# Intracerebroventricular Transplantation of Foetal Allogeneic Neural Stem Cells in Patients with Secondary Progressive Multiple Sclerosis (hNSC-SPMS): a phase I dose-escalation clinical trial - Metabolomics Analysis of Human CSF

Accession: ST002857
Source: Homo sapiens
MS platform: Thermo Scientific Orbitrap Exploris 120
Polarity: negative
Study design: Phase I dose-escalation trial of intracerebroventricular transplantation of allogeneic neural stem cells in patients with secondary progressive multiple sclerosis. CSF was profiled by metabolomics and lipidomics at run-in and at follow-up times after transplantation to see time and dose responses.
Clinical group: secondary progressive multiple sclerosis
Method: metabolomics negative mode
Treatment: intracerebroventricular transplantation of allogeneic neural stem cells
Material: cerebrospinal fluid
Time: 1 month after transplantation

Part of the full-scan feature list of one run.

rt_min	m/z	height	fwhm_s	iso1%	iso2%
2.94	418.344	1.1e5	3	-	-
2.94	372.120	8.5e4	4	-	-
2.94	393.296	7.7e4	5	-	-
2.94	423.074	2.2e5	6	-	-
2.94	838.161	2.0e5	4	62	59
2.94	194.906	1.3e5	6	-	-
2.94	71.014	7.2e4	5	-	-
2.94	655.069	6.5e4	4	-	-
2.94	599.079	6.5e4	2	-	-
2.95	857.093	5.3e5	2	86	106
2.95	821.117	4.6e5	2	65	50
2.95	116.972	2.3e5	7	-	-
2.95	884.112	1.9e5	1	69	-
2.95	655.123	1.6e5	1	62	-
2.95	723.107	1.5e5	2	73	-
2.95	734.065	1.0e5	2	-	-
2.95	631.078	9.4e4	2	-	-
2.95	632.079	9.1e4	1	-	-
2.95	431.123	6.4e4	1	-	-
2.95	511.108	6.9e5	1	38	57
2.95	687.113	3.7e5	3	-	-
2.95	519.104	9.3e4	5	-	-
2.95	956.121	9.1e4	6	-	-
2.95	614.358	7.6e4	5	-	-
2.96	475.132	1.3e6	1	28	23
2.96	535.153	5.4e5	1	30	-
2.96	538.128	1.4e5	1	-	-
2.96	733.175	1.3e5	4	-	-
2.96	160.937	8.2e4	2	-	-
2.96	341.197	8.0e4	6	-	-
2.96	255.088	7.9e4	7	-	-
2.96	520.394	6.7e4	2	-	-
2.96	119.933	6.6e4	5	-	-
2.96	647.110	9.3e4	4	-	-
2.96	804.173	8.1e4	1	-	-
2.96	313.165	6.4e4	4	-	-
2.96	424.074	6.2e4	5	-	-
2.96	161.914	1.4e5	6	-	-
2.96	225.008	1.1e5	5	-	-
2.96	309.174	1.0e5	5	-	-
